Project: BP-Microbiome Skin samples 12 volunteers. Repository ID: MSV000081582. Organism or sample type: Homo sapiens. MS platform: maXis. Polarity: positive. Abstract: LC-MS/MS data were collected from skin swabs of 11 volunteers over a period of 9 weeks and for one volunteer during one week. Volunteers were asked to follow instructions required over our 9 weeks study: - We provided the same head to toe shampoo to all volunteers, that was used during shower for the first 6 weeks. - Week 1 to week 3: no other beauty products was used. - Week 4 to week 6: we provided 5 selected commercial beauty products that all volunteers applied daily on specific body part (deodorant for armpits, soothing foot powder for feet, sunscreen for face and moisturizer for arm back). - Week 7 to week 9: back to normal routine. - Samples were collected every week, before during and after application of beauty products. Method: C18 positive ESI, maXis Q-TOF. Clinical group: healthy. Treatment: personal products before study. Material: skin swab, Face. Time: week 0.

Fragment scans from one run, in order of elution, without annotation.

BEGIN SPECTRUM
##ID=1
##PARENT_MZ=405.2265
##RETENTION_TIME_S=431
# M/Z,rel_int
325.2698,100
326.2715,22
327.2743,12
236.1737,10
227.2011,9
405.2296,9
262.1471,9
220.1207,8
107.0660,8
172.0632,7
326.9945,7
302.0143,7
403.1179,6
233.1953,6
326.2364,6
333.1741,6
324.3254,6
305.2948,5
312.2953,5
385.3139,5
348.2843,5
382.8867,3
END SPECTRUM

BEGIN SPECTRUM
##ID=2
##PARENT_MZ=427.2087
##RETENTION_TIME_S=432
# M/Z,rel_int
427.2105,100
151.0963,60
347.3120,30
82.9480,22
425.3571,19
300.2894,18
198.1275,17
169.1188,17
324.3219,16
209.0384,16
142.9435,15
189.1295,15
401.3358,15
88.9161,14
348.3326,14
326.2688,13
381.1887,13
144.9285,13
425.0373,12
362.1844,12
246.8689,11
197.2303,10
END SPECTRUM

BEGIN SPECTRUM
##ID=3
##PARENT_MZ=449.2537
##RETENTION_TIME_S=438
# M/Z,rel_int
369.2969,100
370.2995,24
449.2511,14
371.2963,5
173.0817,3
345.9916,3
447.2090,2
155.0948,2
89.0623,2
349.3219,2
END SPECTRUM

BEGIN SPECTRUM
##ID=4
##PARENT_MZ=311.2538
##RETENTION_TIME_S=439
# M/Z,rel_int
311.2514,100
159.1365,16
202.1491,15
191.1910,14
270.2490,13
235.2367,12
309.2080,11
179.1439,11
135.0027,11
200.8595,9
END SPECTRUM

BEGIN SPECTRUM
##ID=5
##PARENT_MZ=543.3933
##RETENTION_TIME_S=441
# M/Z,rel_int
133.0849,100
254.1559,66
204.1524,65
298.1678,63
535.3782,56
167.0956,55
349.7663,55
299.0781,53
540.4200,53
177.1139,50
483.3726,49
132.9823,48
254.0949,48
436.7775,47
530.8712,47
144.0740,47
212.0904,46
350.2870,44
127.1492,44
370.3107,43
392.2165,43
117.0877,41
END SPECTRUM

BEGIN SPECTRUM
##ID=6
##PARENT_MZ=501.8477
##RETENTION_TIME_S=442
# M/Z,rel_int
395.2235,100
133.0856,95
89.0595,68
491.3574,60
493.3391,58
490.8665,54
501.8452,52
367.1904,44
276.1574,43
173.1629,41
199.1194,41
210.1141,40
232.1299,39
329.2994,37
394.7720,37
102.0677,36
124.0835,36
352.2477,36
384.2340,35
494.3456,35
330.7404,33
199.0998,32
END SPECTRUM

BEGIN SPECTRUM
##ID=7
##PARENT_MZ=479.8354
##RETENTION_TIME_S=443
# M/Z,rel_int
471.3187,100
362.2202,72
177.1121,72
133.0852,65
393.2094,64
377.2209,62
468.8439,61
479.8368,49
289.1608,48
330.2327,48
320.1895,47
113.1314,46
210.1166,45
469.3410,44
102.0697,43
139.1502,43
441.2636,42
276.1570,42
295.6877,41
372.3679,40
322.0384,39
477.3643,38
END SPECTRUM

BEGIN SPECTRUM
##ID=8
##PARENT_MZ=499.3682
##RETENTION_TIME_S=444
# M/Z,rel_int
286.2307,100
177.1098,88
395.2297,87
210.1109,80
482.3505,79
457.2918,78
89.0584,76
493.8320,76
117.0898,74
254.1464,74
490.8623,74
493.3185,73
317.2013,71
172.0998,70
169.1939,67
187.9531,67
287.1428,67
497.2915,67
384.2245,65
241.2663,63
395.2124,61
413.3119,60
END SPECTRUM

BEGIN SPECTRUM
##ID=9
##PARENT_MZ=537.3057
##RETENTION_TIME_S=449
# M/Z,rel_int
457.3481,100
458.3527,25
459.3519,7
359.1945,6
312.8896,6
403.1223,6
454.8594,6
300.1347,6
220.0207,5
452.3825,5
283.1717,5
420.1786,5
139.1128,5
256.2298,5
367.3102,5
380.2930,5
177.1118,4
246.0046,4
437.3662,4
535.3192,4
319.2228,4
507.9209,4
END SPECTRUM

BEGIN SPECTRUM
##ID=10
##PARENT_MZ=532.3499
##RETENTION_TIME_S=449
# M/Z,rel_int
452.3961,100
435.3663,86
436.3750,37
134.0906,30
411.9512,24
151.0956,24
426.7156,22
453.4023,20
263.9335,20
146.0916,20
482.8311,20
254.1048,19
473.2324,19
356.8924,18
312.2008,18
491.8539,18
454.3866,17
457.3622,17
133.1154,17
324.0752,16
444.9420,16
114.1401,15
END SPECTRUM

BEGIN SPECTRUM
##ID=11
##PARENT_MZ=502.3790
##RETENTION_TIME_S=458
# M/Z,rel_int
502.3791,100
89.0568,10
235.8318,8
133.0862,7
406.3711,7
325.2679,6
414.2582,6
230.0761,6
210.0774,6
363.2598,6
405.3567,6
442.2425,6
500.7776,5
390.3056,5
254.0963,5
432.8520,5
446.3520,5
355.3279,5
441.2246,5
190.0932,5
499.2885,5
438.3162,5
END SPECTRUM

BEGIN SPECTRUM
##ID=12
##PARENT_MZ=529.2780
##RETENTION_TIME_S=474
# M/Z,rel_int
529.2778,100
449.3810,11
133.0841,8
89.0587,5
449.3331,5
409.3344,5
450.3871,4
240.1654,3
509.2930,3
142.9419,3
252.1729,3
478.2251,3
117.0942,3
406.7508,3
472.2446,3
177.1125,3
453.3938,3
513.8883,3
173.1552,3
201.1501,3
190.1481,3
342.0946,2
END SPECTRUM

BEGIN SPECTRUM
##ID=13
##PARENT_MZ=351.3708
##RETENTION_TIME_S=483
# M/Z,rel_int
351.3710,100
293.2067,9
114.1348,7
131.1316,7
331.4115,6
333.3436,5
335.4051,4
283.2625,4
348.8203,3
328.2303,3
347.9000,3
276.9665,2
END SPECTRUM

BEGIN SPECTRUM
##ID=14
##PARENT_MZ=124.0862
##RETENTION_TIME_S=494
# M/Z,rel_int
124.0861,100
82.0237,7
END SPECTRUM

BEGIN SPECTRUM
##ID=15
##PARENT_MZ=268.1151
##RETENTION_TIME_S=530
# M/Z,rel_int
268.1153,100
186.1109,74
172.0962,38
101.0580,27
187.1147,23
173.1106,14
129.1070,13
98.9824,13
191.1032,12
87.0496,11
209.1823,11
109.0998,10
175.1462,10
208.1026,8
226.1191,6
188.1140,4
END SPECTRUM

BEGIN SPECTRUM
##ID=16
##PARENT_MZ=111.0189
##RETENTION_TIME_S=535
# M/Z,rel_int
101.0079,100
94.0667,95
107.0125,95
109.0145,94
106.0113,92
109.0872,67
106.9775,20
END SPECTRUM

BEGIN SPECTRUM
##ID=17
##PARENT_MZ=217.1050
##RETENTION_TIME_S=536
# M/Z,rel_int
217.1043,100
177.0745,16
130.0867,16
118.0381,15
200.1698,14
112.0765,13
121.0791,11
135.9199,11
172.1205,10
80.9451,9
120.9063,9
153.9334,8
199.1248,4
END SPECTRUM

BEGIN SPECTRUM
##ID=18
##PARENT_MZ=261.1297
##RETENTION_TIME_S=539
# M/Z,rel_int
261.1298,100
218.1141,27
120.9874,23
181.0811,22
220.0502,20
82.9445,19
187.1120,18
121.0464,17
214.1482,16
157.0969,16
101.0560,15
135.0005,15
172.0947,15
115.9633,14
226.1879,13
188.1113,13
192.0994,12
184.8862,12
186.1100,11
219.1635,8
212.1369,8
194.1105,6
END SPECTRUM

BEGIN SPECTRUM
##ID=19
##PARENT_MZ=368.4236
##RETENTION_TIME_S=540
# M/Z,rel_int
368.4230,100
240.1281,4
365.6924,4
228.0421,4
256.8568,4
90.9786,4
206.8854,4
273.2541,3
322.3129,3
256.7708,3
346.1728,3
80.9451,3
309.1591,3
251.1602,3
254.1019,3
365.6581,3
366.6890,2
252.0905,2
132.9892,2
366.3846,2
366.4188,2
310.8777,2
END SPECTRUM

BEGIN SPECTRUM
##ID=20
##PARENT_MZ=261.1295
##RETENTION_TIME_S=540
# M/Z,rel_int
261.1294,100
157.1366,21
234.1556,17
259.1014,16
244.0998,15
101.0579,15
218.1696,14
148.0854,11
203.8940,6
168.0734,4
END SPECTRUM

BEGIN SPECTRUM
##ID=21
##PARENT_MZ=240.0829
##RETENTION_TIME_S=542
# M/Z,rel_int
172.0970,100
240.0809,45
158.0807,39
173.1039,26
151.1445,25
180.1113,23
87.0441,15
194.0607,13
120.9852,12
END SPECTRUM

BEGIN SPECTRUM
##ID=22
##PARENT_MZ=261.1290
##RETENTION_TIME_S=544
# M/Z,rel_int
261.1292,100
165.0896,23
156.0322,21
205.0882,21
186.1127,16
242.8469,12
224.2755,6
221.1367,3
END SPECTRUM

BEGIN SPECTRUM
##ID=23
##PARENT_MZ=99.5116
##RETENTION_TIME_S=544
# M/Z,rel_int
87.9996,100
99.5132,77
END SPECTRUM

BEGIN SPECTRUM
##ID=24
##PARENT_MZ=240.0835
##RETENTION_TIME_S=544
# M/Z,rel_int
172.0952,100
240.0818,95
223.1218,60
112.0788,58
194.0579,49
151.1493,48
90.9742,40
181.0757,39
80.9470,38
184.0599,38
158.0801,27
END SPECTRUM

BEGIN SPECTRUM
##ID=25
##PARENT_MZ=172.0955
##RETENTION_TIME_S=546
# M/Z,rel_int
172.0931,100
87.0422,81
134.0345,34
135.9284,29
113.0723,28
158.9837,23
END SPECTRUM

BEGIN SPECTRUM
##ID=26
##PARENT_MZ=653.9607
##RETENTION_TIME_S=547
# M/Z,rel_int
653.9603,100
651.4835,60
645.4492,40
651.9874,39
651.5260,35
173.1501,34
133.0827,29
175.1419,28
316.1653,28
524.1877,28
567.3091,26
651.1975,24
254.9842,24
369.8180,24
381.3370,24
643.0342,24
235.2403,23
323.0743,22
502.8091,22
221.1429,22
537.1290,22
598.4794,21
END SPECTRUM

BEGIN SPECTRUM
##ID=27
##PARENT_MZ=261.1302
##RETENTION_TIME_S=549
# M/Z,rel_int
261.1303,100
225.1177,23
218.0875,19
220.1031,16
184.0814,16
245.0762,16
201.1104,13
228.1953,6
END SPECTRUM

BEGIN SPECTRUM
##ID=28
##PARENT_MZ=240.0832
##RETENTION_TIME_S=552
# M/Z,rel_int
172.0960,100
240.0804,54
174.1085,23
178.1237,20
180.0818,17
174.9909,16
199.1334,15
90.9749,14
200.1333,14
207.2230,14
158.0824,12
143.1201,11
95.0449,3
END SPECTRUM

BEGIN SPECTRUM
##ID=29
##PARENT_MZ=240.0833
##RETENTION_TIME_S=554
# M/Z,rel_int
172.0952,100
240.0806,38
184.1974,21
87.0422,20
158.0802,18
159.0839,18
174.1846,18
173.9433,13
211.1189,12
194.0744,10
120.1317,9
END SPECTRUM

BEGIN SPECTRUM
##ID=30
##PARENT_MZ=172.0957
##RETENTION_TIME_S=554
# M/Z,rel_int
172.0946,100
87.0411,42
162.0320,41
127.0865,37
134.0321,28
129.1340,26
END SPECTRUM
